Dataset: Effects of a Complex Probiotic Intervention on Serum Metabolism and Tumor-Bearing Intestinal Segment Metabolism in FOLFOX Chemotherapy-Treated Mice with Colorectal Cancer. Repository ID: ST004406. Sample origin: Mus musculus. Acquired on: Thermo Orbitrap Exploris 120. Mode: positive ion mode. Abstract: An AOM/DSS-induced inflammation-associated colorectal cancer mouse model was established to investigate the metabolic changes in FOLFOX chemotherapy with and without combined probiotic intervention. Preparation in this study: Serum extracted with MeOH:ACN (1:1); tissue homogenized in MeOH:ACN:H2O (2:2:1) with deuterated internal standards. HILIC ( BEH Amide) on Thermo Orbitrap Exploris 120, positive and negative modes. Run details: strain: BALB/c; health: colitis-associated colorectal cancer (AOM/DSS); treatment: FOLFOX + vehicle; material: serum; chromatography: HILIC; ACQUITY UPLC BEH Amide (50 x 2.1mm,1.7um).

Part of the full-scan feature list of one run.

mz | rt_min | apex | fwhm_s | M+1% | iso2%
174.079 | 0.40 | 3.5e6 | 3 | 14 | -
117.102 | 0.40 | 2.6e6 | 3 | - | -
255.065 | 0.40 | 2.5e6 | 2 | - | -
187.144 | 0.40 | 2.2e6 | 3 | - | -
245.136 | 0.40 | 2.2e6 | 3 | - | -
88.076 | 0.40 | 2.0e6 | 11 | - | -
321.243 | 0.40 | 1.9e6 | 3 | - | -
179.128 | 0.40 | 1.8e6 | 3 | - | -
146.060 | 0.40 | 1.3e6 | 3 | - | -
114.091 | 0.40 | 1.3e6 | 5 | - | -
172.063 | 0.40 | 1.2e6 | 3 | - | -
157.076 | 0.40 | 1.2e6 | 4 | - | -
342.248 | 0.40 | 9.5e5 | 3 | - | -
172.087 | 0.40 | 8.5e5 | 5 | - | -
270.191 | 0.40 | 7.9e5 | 5 | - | -
132.044 | 0.40 | 4.5e5 | 4 | - | -
149.071 | 0.40 | 4.2e5 | 9 | - | -
540.447 | 0.40 | 3.5e5 | 11 | - | -
187.087 | 0.40 | 3.1e5 | 3 | - | -
740.523 | 0.41 | 2.4e6 | 5 | 45 | -
317.211 | 0.41 | 2.3e6 | 3 | - | -
284.207 | 0.41 | 2.0e6 | 3 | - | -
108.056 | 0.41 | 1.7e6 | 11 | - | -
764.521 | 0.41 | 1.5e6 | 4 | - | -
277.216 | 0.41 | 1.2e6 | 2 | - | -
220.108 | 0.41 | 1.1e6 | 5 | - | -
219.076 | 0.41 | 1.1e6 | 4 | - | -
335.222 | 0.41 | 9.5e5 | 2 | - | -
221.092 | 0.42 | 2.5e6 | 3 | - | -
174.149 | 0.42 | 1.9e6 | 3 | - | -
231.120 | 0.42 | 1.8e6 | 3 | - | -
165.112 | 0.42 | 1.7e6 | 2 | - | -
253.164 | 0.42 | 1.7e6 | 3 | - | -
99.092 | 0.42 | 1.1e6 | 13 | - | -
359.151 | 0.42 | 8.3e5 | 2 | - | -
185.071 | 0.42 | 4.1e5 | 4 | - | -
874.548 | 0.42 | 4.1e5 | 5 | - | -
380.280 | 0.42 | 3.7e5 | 3 | - | -
329.140 | 0.42 | 3.5e5 | 7 | - | -
87.055 | 0.42 | 3.4e5 | 9 | - | -
415.321 | 0.42 | 2.6e5 | 5 | - | -
354.264 | 0.43 | 2.2e6 | 3 | - | -
304.285 | 0.43 | 1.6e6 | 2 | - | -
86.096 | 0.43 | 1.3e6 | 8 | - | -
417.337 | 0.43 | 8.0e5 | 3 | - | -
325.145 | 0.43 | 6.8e5 | 3 | - | -
382.295 | 0.43 | 5.2e5 | 5 | - | -
207.076 | 0.43 | 4.7e5 | 7 | - | -
233.092 | 0.43 | 4.6e5 | 9 | - | -
334.295 | 0.44 | 2.4e6 | 2 | - | -
792.553 | 0.44 | 2.1e6 | 4 | 53 | -
281.175 | 0.44 | 1.8e6 | 2 | - | -
990.704 | 0.44 | 1.6e6 | 2 | 78 | -
803.606 | 0.44 | 9.9e5 | 5 | - | -
745.628 | 0.44 | 9.1e5 | 2 | - | -
800.666 | 0.44 | 7.9e5 | 7 | - | -
833.654 | 0.44 | 6.9e5 | 6 | - | -
428.374 | 0.44 | 4.9e5 | 7 | - | -
145.076 | 0.44 | 4.9e5 | 7 | - | -
829.619 | 0.44 | 2.6e5 | 5 | - | -
144.102 | 0.44 | 2.4e5 | 5 | - | -
785.654 | 0.45 | 3.2e6 | 7 | - | -
78.175 | 0.45 | 2.8e6 | 7 | - | -
89.060 | 0.45 | 2.3e6 | 3 | - | -
233.079 | 0.45 | 2.0e6 | 3 | - | -
689.559 | 0.45 | 1.8e6 | 7 | 41 | -
212.149 | 0.45 | 1.6e6 | 3 | - | -
757.624 | 0.45 | 1.6e6 | 7 | - | -
133.086 | 0.45 | 1.4e6 | 3 | - | -
78.287 | 0.45 | 1.1e6 | 7 | - | -
717.592 | 0.45 | 9.1e5 | 6 | - | -
170.071 | 0.45 | 6.3e5 | 7 | - | -
177.112 | 0.45 | 6.0e5 | 3 | - | -
675.543 | 0.45 | 5.6e5 | 7 | 48 | -
279.159 | 0.45 | 5.2e5 | 13 | - | -
801.684 | 0.45 | 4.2e5 | 5 | - | -
193.122 | 0.45 | 4.0e5 | 4 | - | -
81.290 | 0.45 | 4.0e5 | 6 | - | -
89.738 | 0.45 | 3.7e5 | 5 | - | -
90.186 | 0.45 | 3.3e5 | 5 | - | -
78.399 | 0.45 | 2.7e5 | 5 | - | -
448.342 | 0.45 | 2.6e5 | 5 | - | -
743.610 | 0.45 | 2.2e5 | 5 | - | -
253.143 | 0.46 | 2.5e6 | 3 | - | -
261.131 | 0.46 | 2.4e6 | 3 | - | -
284.207 | 0.46 | 2.0e6 | 3 | - | -
581.240 | 0.46 | 1.4e6 | 5 | 37 | -
426.358 | 0.46 | 1.3e6 | 7 | 31 | -
277.105 | 0.46 | 1.2e6 | 3 | - | -
173.078 | 0.46 | 9.8e5 | 5 | - | -
168.123 | 0.46 | 9.1e5 | 3 | - | -
118.086 | 0.46 | 8.8e5 | 4 | - | -
727.576 | 0.46 | 7.1e5 | 7 | - | -
386.200 | 0.46 | 5.6e5 | 3 | - | -
835.660 | 0.46 | 4.9e5 | 4 | - | -
431.315 | 0.46 | 4.5e5 | 4 | - | -
781.625 | 0.46 | 4.0e5 | 3 | - | -
756.600 | 0.46 | 3.7e5 | 3 | - | -
140.118 | 0.46 | 3.6e5 | 5 | - | -
827.569 | 0.46 | 2.9e5 | 5 | - | -
771.572 | 0.46 | 2.7e5 | 4 | - | -
344.207 | 0.48 | 3.4e6 | 3 | - | -
337.105 | 0.48 | 2.8e6 | 3 | - | -
306.264 | 0.48 | 2.4e6 | 3 | - | -
135.080 | 0.48 | 2.2e6 | 3 | - | -
234.152 | 0.48 | 1.5e6 | 3 | - | -
298.274 | 0.48 | 1.3e6 | 3 | - | -
316.176 | 0.48 | 1.3e6 | 2 | - | -
799.670 | 0.48 | 1.2e6 | 7 | - | -
305.157 | 0.48 | 8.9e5 | 3 | - | -
279.232 | 0.48 | 7.4e5 | 7 | - | -
337.236 | 0.48 | 6.2e5 | 4 | - | -
90.410 | 0.48 | 6.0e5 | 7 | - | -
370.259 | 0.48 | 5.7e5 | 3 | - | -
784.636 | 0.48 | 4.7e5 | 3 | - | -
130.159 | 0.48 | 3.3e5 | 7 | - | -
90.521 | 0.48 | 3.0e5 | 5 | - | -
84.081 | 0.48 | 3.0e5 | 11 | - | -
331.156 | 0.48 | 2.8e5 | 3 | - | -
103.131 | 0.48 | 2.4e5 | 9 | - | -
482.124 | 0.49 | 3.4e6 | 5 | 24 | 16
280.264 | 0.49 | 1.3e6 | 3 | - | -
245.059 | 0.49 | 1.1e6 | 3 | - | -
349.183 | 0.49 | 8.7e5 | 3 | - | -
365.157 | 0.49 | 8.5e5 | 3 | - | -
398.290 | 0.49 | 7.6e5 | 3 | - | -
372.259 | 0.49 | 7.1e5 | 3 | - | -
470.384 | 0.49 | 5.8e5 | 3 | - | -
97.076 | 0.49 | 3.8e5 | 9 | - | -
822.538 | 0.49 | 3.5e5 | 3 | - | -
802.674 | 0.49 | 3.5e5 | 5 | - | -
839.527 | 0.49 | 3.2e5 | 3 | - | -
424.342 | 0.49 | 2.9e5 | 5 | - | -
102.091 | 0.49 | 2.4e5 | 5 | - | -
792.553 | 0.50 | 1.7e6 | 3 | - | -
125.071 | 0.50 | 1.1e6 | 10 | - | -
538.432 | 0.51 | 2.7e6 | 3 | 36 | -
371.228 | 0.51 | 2.7e6 | 3 | - | -
89.731 | 0.51 | 2.5e6 | 5 | - | -
90.179 | 0.51 | 2.5e6 | 5 | - | -
344.189 | 0.51 | 2.4e6 | 3 | - | -
790.537 | 0.51 | 1.5e6 | 3 | - | -
716.566 | 0.51 | 9.6e5 | 3 | - | -
409.184 | 0.51 | 8.9e5 | 4 | - | -
758.499 | 0.51 | 7.1e5 | 4 | - | -
393.210 | 0.51 | 6.3e5 | 3 | - | -
130.086 | 0.51 | 5.7e5 | 5 | - | -
122.071 | 0.51 | 4.9e5 | 9 | - | -
766.536 | 0.51 | 4.7e5 | 4 | - | -
720.590 | 0.51 | 4.2e5 | 5 | - | -
872.652 | 0.52 | 3.4e6 | 3 | 54 | -
902.699 | 0.52 | 2.4e6 | 3 | - | -
111.055 | 0.52 | 2.1e6 | 5 | - | -
744.553 | 0.52 | 1.8e6 | 3 | - | -
539.041 | 0.52 | 1.7e6 | 3 | 27 | -
900.684 | 0.52 | 1.5e6 | 3 | - | -
86.060 | 0.52 | 1.3e6 | 3 | - | -
453.209 | 0.52 | 1.3e6 | 3 | - | -
786.506 | 0.52 | 1.1e6 | 7 | - | -
786.698 | 0.52 | 1.0e6 | 7 | - | -
764.523 | 0.52 | 1.0e6 | 2 | 44 | -
415.254 | 0.52 | 9.5e5 | 3 | - | -
758.480 | 0.52 | 8.6e5 | 7 | - | -
742.537 | 0.52 | 8.6e5 | 3 | 53 | -
786.676 | 0.52 | 8.1e5 | 7 | 77 | -
140.002 | 0.52 | 6.2e5 | 7 | - | -
437.235 | 0.52 | 6.1e5 | 3 | - | -
177.066 | 0.52 | 5.5e5 | 4 | - | -
546.034 | 0.52 | 4.2e5 | 4 | - | -
181.028 | 0.52 | 3.8e5 | 7 | - | -
135.044 | 0.52 | 3.6e5 | 7 | - | -
774.638 | 0.52 | 3.4e5 | 6 | - | -
84.733 | 0.52 | 3.2e5 | 5 | - | -
852.684 | 0.53 | 3.0e6 | 3 | 59 | -
878.699 | 0.53 | 2.8e6 | 2 | 51 | -
92.510 | 0.53 | 2.7e6 | 2 | - | -
894.694 | 0.53 | 2.0e6 | 2 | 62 | -
90.957 | 0.53 | 1.7e6 | 3 | - | -
544.038 | 0.53 | 7.1e5 | 4 | - | -
840.587 | 0.53 | 5.7e5 | 3 | - | -
866.662 | 0.54 | 2.7e6 | 3 | - | -
87.842 | 0.54 | 1.5e6 | 3 | - | -
767.617 | 0.54 | 1.1e6 | 3 | - | -
88.066 | 0.54 | 7.2e5 | 3 | - | -
774.542 | 0.55 | 2.1e6 | 3 | - | -
564.358 | 0.55 | 1.9e6 | 5 | - | -
775.546 | 0.55 | 1.9e6 | 3 | - | -
85.175 | 0.55 | 1.6e6 | 3 | - | -
870.539 | 0.55 | 1.5e6 | 3 | - | -
847.601 | 0.55 | 1.2e6 | 3 | - | -
201.645 | 0.56 | 1.8e6 | 3 | - | -
842.661 | 0.56 | 1.2e6 | 3 | - | -
202.652 | 0.56 | 1.1e6 | 3 | - | -
724.528 | 0.57 | 3.3e6 | 5 | 51 | -
750.542 | 0.57 | 3.1e6 | 5 | - | -
783.649 | 0.57 | 2.5e6 | 3 | - | -
90.402 | 0.57 | 1.6e6 | 4 | - | -
773.626 | 0.57 | 1.3e6 | 4 | - | -
302.305 | 0.57 | 9.6e5 | 8 | - | -
90.291 | 0.59 | 2.6e6 | 3 | - | -
